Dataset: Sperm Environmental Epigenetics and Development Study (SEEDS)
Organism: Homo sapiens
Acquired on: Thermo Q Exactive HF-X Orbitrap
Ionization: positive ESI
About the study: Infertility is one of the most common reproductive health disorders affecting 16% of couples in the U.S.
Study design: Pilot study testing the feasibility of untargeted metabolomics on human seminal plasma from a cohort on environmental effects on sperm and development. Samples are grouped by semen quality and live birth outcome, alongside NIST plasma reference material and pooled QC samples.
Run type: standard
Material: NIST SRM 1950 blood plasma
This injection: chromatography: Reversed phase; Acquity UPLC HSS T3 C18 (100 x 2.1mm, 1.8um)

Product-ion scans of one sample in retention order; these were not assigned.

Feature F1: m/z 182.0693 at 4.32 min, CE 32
55.9347=15
71.9293=17
72.9373=21
73.9448=6
88.9325=3
89.9401=27
90.9481=18
102.9474=20
104.9632=15
105.9349=100
106.9424=3
107.9506=9
117.9349=24
118.9426=8
119.9507=8
120.9580=3
123.9451=16
125.9607=3
130.9431=4
131.9501=15
135.9457=6
138.0850=7
139.0693=11
149.9332=3
149.9613=94
163.9776=5
164.0639=9
167.9719=16

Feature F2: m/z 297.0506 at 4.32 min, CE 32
73.0470=19
84.9596=6
91.0575=9
219.0206=2
225.0433=13
237.0300=6
248.9874=4
255.0412=14
265.0205=36
266.9957=29
273.0504=4
281.0510=67
283.0311=100
283.1057=2
285.0475=5

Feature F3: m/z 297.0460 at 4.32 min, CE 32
73.0469=21
84.9592=3
91.0577=9
207.0348=3
225.0432=13
229.0033=2
237.0293=7
248.9898=7
255.0416=13
265.0207=36
266.9963=32
281.0509=74
281.1207=3
282.9579=4
283.0309=100
285.0445=6
297.0441=47

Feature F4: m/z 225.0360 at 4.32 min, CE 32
84.9588=30
207.0328=100
209.0265=91
210.9472=18
211.0052=57
216.9113=17

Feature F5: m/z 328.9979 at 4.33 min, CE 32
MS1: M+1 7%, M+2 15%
98.9839=3
115.9903=6
116.9982=10
143.0141=5
207.9655=24
234.9892=100
284.9703=3
328.9979=43

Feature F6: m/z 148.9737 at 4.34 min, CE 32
78.9971=16
84.9596=100
93.0126=21
106.9921=43
111.0231=44
121.0084=21
121.0283=36

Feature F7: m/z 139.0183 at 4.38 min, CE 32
55.0178=31
56.9879=29
69.0699=38
74.0967=100
83.0492=64
88.9528=63
93.0698=42
95.0856=99
96.0796=40
97.0651=46
121.1011=85
125.0385=67
135.8432=33

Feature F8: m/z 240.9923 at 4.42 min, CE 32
84.0386=9
160.8999=11
183.9125=31
194.9936=9
201.9196=10
208.9640=17
209.0087=9
210.9868=13
211.0259=26
223.0310=10
227.0191=97
229.0011=100

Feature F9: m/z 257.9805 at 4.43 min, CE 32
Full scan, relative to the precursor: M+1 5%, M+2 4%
62.9818=28
104.1067=3
125.9359=23
126.9438=7
155.0339=7
166.0241=18
183.9124=4
194.0188=100
194.0596=4
201.9160=2
229.9285=3
243.9330=3
257.9804=57

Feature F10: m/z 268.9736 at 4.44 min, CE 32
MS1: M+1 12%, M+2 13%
50.6190=21
94.6040=23
99.3974=19
100.5389=24
187.5240=23
268.9776=100

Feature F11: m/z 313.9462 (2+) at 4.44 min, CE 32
50.8729=7
57.0706=9
84.7584=8
91.0540=49
139.1458=7
143.0763=7
149.0244=27
257.6519=8
265.0255=8
268.8944=7
281.0519=18
282.0546=24
283.0313=17
292.9235=8
299.0607=78
300.0614=100
346.8903=8

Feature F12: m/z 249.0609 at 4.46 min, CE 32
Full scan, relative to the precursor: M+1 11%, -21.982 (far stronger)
84.9594=1
117.9877=2
174.9010=2
192.9107=1
220.9062=1
234.9508=3
249.0609=100

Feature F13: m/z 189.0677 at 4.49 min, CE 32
118.0640=6
119.0686=18
143.0680=3
144.0785=6
145.0842=22
146.0600=24
147.0634=100
171.0632=9

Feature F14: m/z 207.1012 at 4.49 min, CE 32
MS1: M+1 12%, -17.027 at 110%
118.0649=2
144.0804=5
146.0597=13
146.0871=4
147.0634=13
148.0658=30
159.0917=3
161.0993=4
172.0657=3
189.0727=4
190.0761=100
207.1039=2

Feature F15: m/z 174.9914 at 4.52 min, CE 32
56.9652=3
82.9419=8
84.9594=13
98.9596=15
100.9523=2
100.9910=8
114.9688=4
118.9631=8
128.9846=5
132.9786=11
133.9492=3
142.9492=4
143.0014=4
146.9955=11
156.9788=3
158.0605=2
158.9909=7
160.9605=4
161.0103=100
161.9816=2
165.0077=7
174.9935=2

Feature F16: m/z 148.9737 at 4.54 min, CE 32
78.9972=13
84.9596=100
93.0124=21
106.9918=29
111.0231=29
121.0086=19
121.0285=23

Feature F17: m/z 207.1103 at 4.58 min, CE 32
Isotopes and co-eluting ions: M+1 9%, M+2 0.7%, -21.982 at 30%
207.0188=1
207.1104=100
207.1820=1
207.2017=1

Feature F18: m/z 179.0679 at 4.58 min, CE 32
56.9425=8
56.9653=12
72.9371=19
74.9529=11
84.9597=100
86.9526=3
88.9318=6
88.9683=5
90.9478=21
102.9461=4
102.9699=9
104.9635=27
104.9842=10
115.0069=12
116.9632=8
118.9427=26
122.9734=4
132.9585=33
132.9791=18
133.0169=32
136.9534=9
146.9703=5
150.9680=15
151.0275=10
160.9539=6
161.0122=70
164.9847=4
179.0663=33

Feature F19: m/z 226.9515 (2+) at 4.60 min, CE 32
79.1596=4
84.9595=13
90.9766=53
91.0729=4
132.9041=7
148.8207=5
158.9647=7
183.9138=5
192.9818=14
210.9918=17
212.9563=13
213.0021=5
228.9976=100
231.0012=9
247.0142=6

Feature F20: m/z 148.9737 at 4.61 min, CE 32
78.9975=11
84.9598=100
93.0129=26
106.9925=33
111.0240=32
121.0099=11
121.0286=33

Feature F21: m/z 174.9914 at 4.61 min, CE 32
56.9653=2
82.9418=7
84.9598=12
98.9596=14
100.9531=3
100.9912=8
114.9684=3
118.9634=8
119.0023=2
128.9846=6
132.9786=10
143.0013=4
146.9954=10
156.9793=2
158.9906=6
160.9605=5
161.0103=100
161.9815=3
165.0058=6
174.9907=2

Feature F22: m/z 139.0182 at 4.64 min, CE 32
69.0697=41
74.0959=41
77.9636=37
83.0488=100
88.9521=58
93.0697=55
95.0854=74
110.0284=39
118.9968=39
121.1015=38
125.0387=47

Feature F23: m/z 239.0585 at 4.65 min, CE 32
73.0469=8
84.9593=10
91.0567=5
113.9508=4
117.1535=4
176.9512=5
181.9191=7
194.9614=8
206.9599=10
207.0305=7
208.9739=6
209.0157=5
209.0661=11
211.0274=11
224.9262=9
224.9684=15
225.0480=100
227.0219=27
227.0674=5

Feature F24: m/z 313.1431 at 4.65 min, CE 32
73.0467=2
91.0542=18
149.0241=9
265.0215=5
267.0002=4
281.0497=21
283.0291=15
297.0470=7
299.0616=100
299.1396=3
300.0619=5

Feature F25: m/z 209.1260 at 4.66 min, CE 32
55.9140=1
72.9365=2
84.9597=4
90.9469=2
114.9846=2
118.9433=2
130.9791=3
132.9946=4
144.9570=2
148.9897=2
158.9729=3
176.9840=12
180.9590=2
209.1259=100

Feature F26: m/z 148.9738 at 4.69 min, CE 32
84.9595=100
93.0128=18
106.9920=38
111.0232=27
121.0096=15
121.0287=29

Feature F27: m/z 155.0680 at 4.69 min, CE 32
60.9383=3
80.9924=4
90.9034=37
90.9481=3
93.9357=9
94.9433=4
95.0084=10
99.0031=8
106.9435=18
108.9141=3
108.9591=17
109.0650=3
113.0189=100
116.9661=3
122.9293=29
123.0033=12
127.0345=5
140.9400=29
141.0135=56

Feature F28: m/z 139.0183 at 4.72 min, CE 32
74.0967=95
83.0496=85
88.9525=82
93.0692=72
95.0860=100
97.0649=70
111.0243=51
121.1020=73

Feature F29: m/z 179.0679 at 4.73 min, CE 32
56.9425=8
56.9651=7
72.9372=16
74.9528=9
84.9597=100
86.9539=4
88.9325=6
88.9685=5
90.9481=17
102.9476=6
102.9700=13
104.9632=21
104.9843=8
115.0065=11
116.9633=9
118.9426=26
132.9583=28
132.9790=14
133.0174=29
136.9533=8
146.9691=4
147.9656=4
150.9687=15
151.0263=9
160.9525=4
161.0122=72
164.9485=5
179.0664=39

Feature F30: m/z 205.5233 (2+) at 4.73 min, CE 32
83.9297=11
84.9595=6
101.9394=5
102.9485=10
116.0529=16
119.9508=6
121.0281=15
127.9563=47
130.9432=7
141.9350=12
144.0803=5
144.9588=14
144.9935=6
145.9665=69
146.0592=34
149.0240=12
159.9454=35
163.9770=32
172.9855=24
173.9620=11
176.9802=5
177.9563=94
187.0015=12
188.0706=82
189.0753=8
190.9964=98
191.9713=100
192.0092=5
